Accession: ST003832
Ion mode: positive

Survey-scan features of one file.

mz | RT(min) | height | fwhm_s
124.087 | 0.72 | 5.7e5 | 26
790.560 | 1.47 | 1.3e6 | 20
627.534 | 1.47 | 7.8e5 | 15
838.560 | 1.47 | 4.6e5 | 18
904.590 | 1.49 | 1.4e6 | 18
902.393 | 1.49 | 1.1e6 | 14
885.366 | 1.49 | 8.0e5 | 12
750.540 | 1.49 | 7.2e5 | 27
794.567 | 1.49 | 5.9e5 | 32
869.372 | 1.49 | 5.4e5 | 11
808.583 | 1.52 | 1.5e7 | 23
796.619 | 1.52 | 4.9e6 | 24
832.584 | 1.52 | 4.3e6 | 21
794.603 | 1.52 | 4.1e6 | 23
836.613 | 1.52 | 3.4e6 | 18
806.568 | 1.52 | 3.3e6 | 23
768.552 | 1.52 | 2.8e6 | 38
391.284 | 1.52 | 2.6e6 | 38
830.568 | 1.52 | 2.4e6 | 18
752.557 | 1.52 | 1.7e6 | 38
838.628 | 1.52 | 1.5e6 | 21
854.567 | 1.52 | 1.5e6 | 20
766.536 | 1.52 | 1.4e6 | 26
772.619 | 1.52 | 1.3e6 | 30
792.589 | 1.52 | 1.2e6 | 20
724.526 | 1.52 | 1.2e6 | 29
860.613 | 1.52 | 8.7e5 | 20
385.273 | 1.52 | 7.5e5 | 23
796.583 | 1.52 | 7.1e5 | 29
745.557 | 1.52 | 6.1e5 | 38
700.571 | 1.52 | 5.8e5 | 24
820.620 | 1.52 | 5.8e5 | 26
754.535 | 1.52 | 5.7e5 | 30
804.552 | 1.52 | 4.4e5 | 24
654.331 | 1.52 | 4.3e5 | 12
786.599 | 1.54 | 2.6e7 | 29
810.599 | 1.54 | 1.5e7 | 23
788.613 | 1.54 | 1.3e7 | 35
782.568 | 1.54 | 9.9e6 | 24
784.583 | 1.54 | 6.7e6 | 23
746.605 | 1.54 | 4.1e6 | 35
768.588 | 1.54 | 3.8e6 | 27
834.599 | 1.54 | 3.7e6 | 23
84.508 | 1.54 | 2.0e6 | 23
856.582 | 1.54 | 1.8e6 | 17
744.590 | 1.54 | 1.5e6 | 30
858.598 | 1.54 | 1.5e6 | 17
87.399 | 1.54 | 1.5e6 | 6
766.573 | 1.54 | 1.4e6 | 21
84.620 | 1.54 | 9.2e5 | 23
81.394 | 1.54 | 9.2e5 | 8
89.842 | 1.54 | 7.7e5 | 18
90.066 | 1.54 | 7.6e5 | 20
87.510 | 1.54 | 6.8e5 | 23
800.614 | 1.54 | 6.4e5 | 23
84.284 | 1.54 | 6.1e5 | 23
86.951 | 1.54 | 5.6e5 | 21
87.623 | 1.54 | 5.5e5 | 26
798.597 | 1.54 | 4.4e5 | 17
760.583 | 1.57 | 3.6e7 | 30
732.553 | 1.57 | 1.6e7 | 29
718.573 | 1.57 | 3.1e6 | 29
746.569 | 1.57 | 2.6e6 | 35
814.630 | 1.57 | 1.7e6 | 33
780.552 | 1.57 | 1.7e6 | 24
774.598 | 1.57 | 1.4e6 | 30
756.552 | 1.57 | 1.2e6 | 23
184.073 | 1.57 | 1.1e6 | 29
692.557 | 1.57 | 6.0e5 | 21
822.635 | 1.57 | 4.3e5 | 27
758.568 | 1.59 | 1.1e7 | 29
706.537 | 1.59 | 3.0e6 | 26
772.583 | 1.59 | 1.6e6 | 26
774.635 | 1.59 | 1.4e6 | 32
744.553 | 1.59 | 1.3e6 | 33
256.850 | 1.59 | 7.8e5 | 20
716.558 | 1.59 | 7.3e5 | 23
813.681 | 1.59 | 5.8e5 | 52
861.618 | 1.59 | 4.5e5 | 15
393.285 | 1.62 | 1.5e7 | 30
376.259 | 1.62 | 5.1e6 | 30
434.312 | 1.62 | 3.4e6 | 32
384.772 | 1.62 | 1.5e6 | 20
790.621 | 1.62 | 1.4e6 | 36
87.399 | 1.62 | 1.3e6 | 20
704.523 | 1.62 | 1.3e6 | 23
718.537 | 1.62 | 6.3e5 | 38
773.623 | 1.62 | 6.0e5 | 33
352.160 | 1.62 | 4.8e5 | 20
703.573 | 1.64 | 7.0e6 | 32
730.537 | 1.64 | 2.1e6 | 23
81.394 | 1.64 | 9.1e5 | 17
701.556 | 1.64 | 8.8e5 | 27
862.625 | 1.64 | 6.8e5 | 35
675.542 | 1.64 | 4.4e5 | 24
243.183 | 1.67 | 1.3e6 | 21
524.371 | 1.77 | 1.1e6 | 30
496.340 | 1.87 | 5.2e5 | 35
335.106 | 2.12 | 2.3e6 | 35
228.196 | 2.12 | 1.1e6 | 56
160.043 | 2.15 | 1.5e6 | 35
176.071 | 2.15 | 6.6e5 | 33
244.191 | 2.17 | 1.2e6 | 29
226.180 | 2.20 | 1.6e6 | 32
424.125 | 2.35 | 2.5e6 | 21
124.087 | 2.35 | 7.2e5 | 202
423.129 | 2.35 | 5.8e5 | 21
429.080 | 2.38 | 9.0e5 | 20
439.124 | 2.38 | 7.2e5 | 20
440.120 | 2.40 | 2.7e6 | 23
445.075 | 2.40 | 5.4e5 | 21
239.149 | 2.40 | 5.3e5 | 34
195.123 | 2.50 | 1.8e6 | 29
601.237 | 2.53 | 7.4e5 | 41
470.131 | 2.66 | 5.6e6 | 69
502.157 | 2.66 | 1.9e6 | 44
475.086 | 2.66 | 1.2e6 | 111
519.184 | 2.66 | 7.3e5 | 35
529.095 | 2.66 | 5.9e5 | 50
507.113 | 2.66 | 5.6e5 | 48
452.120 | 2.66 | 5.4e5 | 35
501.161 | 2.66 | 4.4e5 | 41
151.097 | 2.73 | 6.5e5 | 34
468.115 | 2.73 | 5.1e5 | 34
170.045 | 2.76 | 2.8e6 | 32
188.055 | 2.76 | 1.8e6 | 32
171.077 | 2.76 | 1.0e6 | 29
486.126 | 2.78 | 4.4e5 | 34
206.066 | 2.81 | 5.0e5 | 34
134.081 | 2.91 | 9.6e5 | 24
442.136 | 2.94 | 1.4e6 | 29
410.109 | 2.94 | 1.0e6 | 40
90.055 | 2.94 | 7.1e5 | 21
346.076 | 2.94 | 5.0e5 | 23
123.055 | 2.96 | 6.9e5 | 21
192.087 | 3.01 | 2.7e6 | 24
144.982 | 3.01 | 2.6e6 | 24
381.131 | 3.14 | 5.5e5 | 12
430.098 | 3.17 | 1.6e6 | 15
272.060 | 3.17 | 1.5e6 | 26
331.080 | 3.17 | 9.7e5 | 18
429.102 | 3.17 | 8.1e5 | 17
277.072 | 3.17 | 4.6e5 | 18
326.125 | 3.19 | 2.4e7 | 18
325.129 | 3.19 | 6.0e6 | 17
309.098 | 3.19 | 3.2e6 | 17
291.088 | 3.19 | 1.2e6 | 18
367.151 | 3.19 | 8.6e5 | 15
424.125 | 3.19 | 8.5e5 | 51
308.102 | 3.19 | 8.0e5 | 15
484.163 | 3.19 | 7.6e5 | 12
187.071 | 3.19 | 5.8e5 | 33
288.119 | 3.19 | 4.8e5 | 27
127.039 | 3.24 | 5.5e5 | 24
343.130 | 3.24 | 4.8e5 | 21
289.091 | 3.27 | 1.0e6 | 24
395.146 | 3.27 | 6.4e5 | 14
201.087 | 3.27 | 4.7e5 | 39
354.120 | 3.29 | 7.4e6 | 18
185.092 | 3.29 | 7.2e6 | 29
353.123 | 3.29 | 1.9e6 | 18
118.086 | 3.29 | 1.3e6 | 94
359.075 | 3.29 | 7.8e5 | 18
319.083 | 3.29 | 6.7e5 | 18
398.109 | 3.29 | 5.0e5 | 26
202.071 | 3.29 | 4.3e5 | 18
113.071 | 3.37 | 4.1e6 | 21
170.081 | 3.37 | 2.1e6 | 23
127.087 | 3.44 | 1.1e6 | 21
232.154 | 3.47 | 8.4e5 | 27
150.113 | 3.54 | 1.3e6 | 20
338.125 | 3.69 | 5.6e5 | 18
162.076 | 3.77 | 8.1e5 | 46
180.087 | 3.85 | 5.9e7 | 41
157.097 | 3.87 | 3.0e6 | 21
130.050 | 3.97 | 7.5e5 | 13
125.071 | 4.00 | 6.7e5 | 308
143.082 | 4.02 | 7.3e6 | 22
488.141 | 4.02 | 6.8e6 | 45
456.115 | 4.02 | 4.3e6 | 46
136.062 | 4.02 | 3.5e6 | 22
438.104 | 4.02 | 1.8e6 | 58
487.145 | 4.02 | 1.6e6 | 43
455.118 | 4.02 | 1.0e6 | 45
387.070 | 4.02 | 8.9e5 | 45
335.105 | 4.05 | 9.6e5 | 75
383.118 | 4.05 | 8.1e5 | 43
437.108 | 4.05 | 4.7e5 | 52
469.134 | 4.09 | 1.3e6 | 136
210.134 | 4.09 | 1.3e6 | 25
382.114 | 4.12 | 6.2e6 | 43
217.082 | 4.12 | 2.0e6 | 24
493.097 | 4.12 | 1.2e6 | 46
199.071 | 4.12 | 5.8e5 | 27
381.118 | 4.14 | 1.4e6 | 43
426.104 | 4.19 | 1.9e6 | 25
166.086 | 4.22 | 2.2e6 | 6
425.108 | 4.22 | 4.7e5 | 27
117.085 | 4.24 | 4.1e6 | 22
289.055 | 4.29 | 8.8e6 | 31
